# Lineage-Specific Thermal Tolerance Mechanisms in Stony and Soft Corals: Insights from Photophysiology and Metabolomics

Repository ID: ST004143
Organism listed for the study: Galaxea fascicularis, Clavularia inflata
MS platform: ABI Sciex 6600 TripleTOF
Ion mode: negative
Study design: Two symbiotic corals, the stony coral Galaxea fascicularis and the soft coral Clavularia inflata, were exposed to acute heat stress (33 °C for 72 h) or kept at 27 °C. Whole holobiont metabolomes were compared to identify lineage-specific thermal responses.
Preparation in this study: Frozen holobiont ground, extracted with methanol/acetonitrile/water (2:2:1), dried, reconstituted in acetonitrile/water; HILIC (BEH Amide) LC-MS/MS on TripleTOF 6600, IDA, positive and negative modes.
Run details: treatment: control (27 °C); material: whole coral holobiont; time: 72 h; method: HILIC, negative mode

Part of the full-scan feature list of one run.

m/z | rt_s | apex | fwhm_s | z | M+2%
572.273 | 102 | 4.0e4 | 12 | 1 | -
641.316 | 102 | 2.0e4 | 10 | 1 | 16
406.133 | 102 | 1.8e4 | 14 | - | -
597.326 | 102 | 1.6e4 | 8 | 1 | -
199.170 | 102 | 2.7e3 | 12 | - | -
405.149 | 103 | 3.3e4 | 37 | - | -
720.497 | 103 | 2.7e4 | 13 | - | -
537.305 | 103 | 2.0e4 | 10 | - | -
379.110 | 103 | 1.1e4 | 17 | - | -
246.062 | 103 | 7.6e3 | 32 | - | -
435.124 | 103 | 5.0e3 | 19 | - | -
408.112 | 103 | 4.6e3 | 34 | - | -
301.216 | 103 | 3.5e3 | 9 | - | -
348.092 | 103 | 2.3e3 | 8 | - | -
724.523 | 104 | 1.8e4 | 18 | - | -
550.314 | 104 | 1.6e4 | 11 | - | -
585.212 | 104 | 1.3e4 | 11 | 1 | -
596.333 | 104 | 2.8e3 | 8 | - | -
551.337 | 104 | 1.6e4 | 9 | - | -
911.574 | 104 | 1.0e4 | 20 | - | -
1018.576 | 104 | 9.5e3 | 18 | 1 | -
355.078 | 104 | 6.5e3 | 9 | - | -
910.574 | 104 | 6.1e3 | 6 | - | -
187.097 | 104 | 3.8e3 | 4 | - | -
727.505 | 104 | 3.8e3 | 6 | - | -
515.322 | 104 | 2.9e3 | 5 | - | -
574.187 | 105 | 2.1e4 | 11 | 1 | -
391.145 | 105 | 2.1e4 | 3 | - | -
277.108 | 105 | 2.0e4 | 5 | 1 | -
573.318 | 105 | 1.0e4 | 9 | - | -
331.142 | 105 | 4.4e3 | 5 | - | -
304.071 | 105 | 3.9e3 | 9 | - | -
289.069 | 105 | 3.6e3 | 15 | - | -
942.684 | 105 | 2.6e3 | 3 | - | -
351.217 | 106 | 3.3e4 | 14 | 1 | -
265.109 | 106 | 2.2e4 | 7 | 1 | -
868.646 | 106 | 1.3e4 | 6 | 1 | -
191.019 | 106 | 1.3e4 | 33 | - | -
228.034 | 106 | 1.2e4 | 18 | - | -
203.080 | 106 | 7.0e3 | 28 | - | -
305.086 | 106 | 6.8e3 | 11 | - | -
870.662 | 106 | 2.9e4 | 7 | - | -
558.192 | 106 | 2.8e4 | 9 | 1 | -
824.657 | 106 | 1.1e4 | 7 | 1 | -
581.206 | 106 | 1.0e4 | 31 | 1 | -
928.670 | 106 | 9.9e3 | 7 | 1 | -
926.653 | 106 | 7.8e3 | 7 | 1 | -
540.279 | 106 | 7.1e3 | 9 | - | -
151.040 | 106 | 6.0e3 | 5 | - | -
882.656 | 106 | 4.4e3 | 11 | - | -
892.613 | 106 | 3.8e3 | 6 | - | -
217.028 | 106 | 3.3e3 | 9 | - | -
525.286 | 107 | 2.4e4 | 12 | 1 | -
844.605 | 107 | 2.3e4 | 7 | - | -
872.625 | 107 | 2.3e4 | 5 | - | -
392.144 | 107 | 2.2e4 | 24 | 1 | -
523.259 | 107 | 2.1e4 | 8 | - | -
522.271 | 107 | 1.9e4 | 7 | - | -
253.093 | 107 | 1.7e4 | 24 | - | -
372.138 | 107 | 1.6e4 | 9 | - | -
958.561 | 107 | 1.4e4 | 26 | - | -
371.109 | 107 | 1.0e4 | 30 | - | -
183.074 | 107 | 1.0e4 | 9 | - | -
255.062 | 107 | 9.2e3 | 37 | - | -
273.186 | 107 | 8.8e3 | 10 | - | -
955.541 | 107 | 6.9e3 | 23 | - | -
271.206 | 107 | 6.1e3 | 3 | - | -
822.642 | 107 | 6.1e3 | 5 | 1 | -
207.050 | 107 | 5.9e3 | 11 | - | -
725.527 | 107 | 5.6e3 | 20 | - | -
939.594 | 107 | 5.1e3 | 5 | - | -
280.049 | 107 | 4.9e3 | 10 | - | -
541.273 | 107 | 4.9e3 | 9 | - | -
208.052 | 107 | 4.9e3 | 9 | - | -
419.128 | 107 | 4.5e3 | 28 | - | -
458.140 | 107 | 3.9e3 | 5 | - | -
553.269 | 107 | 3.9e3 | 7 | - | -
885.636 | 107 | 3.5e3 | 8 | - | -
373.135 | 107 | 3.1e3 | 3 | - | -
71.014 | 107 | 3.0e3 | 10 | - | -
657.245 | 107 | 2.7e3 | 8 | - | -
519.319 | 108 | 3.6e4 | 5 | 1 | -
845.609 | 108 | 3.2e4 | 7 | - | -
170.996 | 108 | 2.9e4 | 19 | - | -
859.621 | 108 | 2.5e4 | 8 | 1 | 19
832.602 | 108 | 2.5e4 | 7 | 1 | 36
794.610 | 108 | 2.1e4 | 7 | 1 | -
200.002 | 108 | 1.1e4 | 9 | - | -
354.118 | 108 | 7.6e3 | 10 | - | -
938.560 | 108 | 5.9e3 | 6 | - | -
490.303 | 108 | 5.4e3 | 4 | - | -
906.626 | 108 | 5.2e3 | 4 | - | -
274.002 | 108 | 4.9e3 | 29 | - | -
699.357 | 108 | 4.8e3 | 9 | - | -
933.556 | 108 | 4.6e3 | 26 | - | -
904.609 | 108 | 4.6e3 | 5 | - | -
535.310 | 108 | 4.3e3 | 5 | - | -
474.261 | 108 | 4.1e3 | 27 | - | -
266.034 | 108 | 3.8e3 | 19 | - | -
276.069 | 108 | 3.2e3 | 8 | - | -
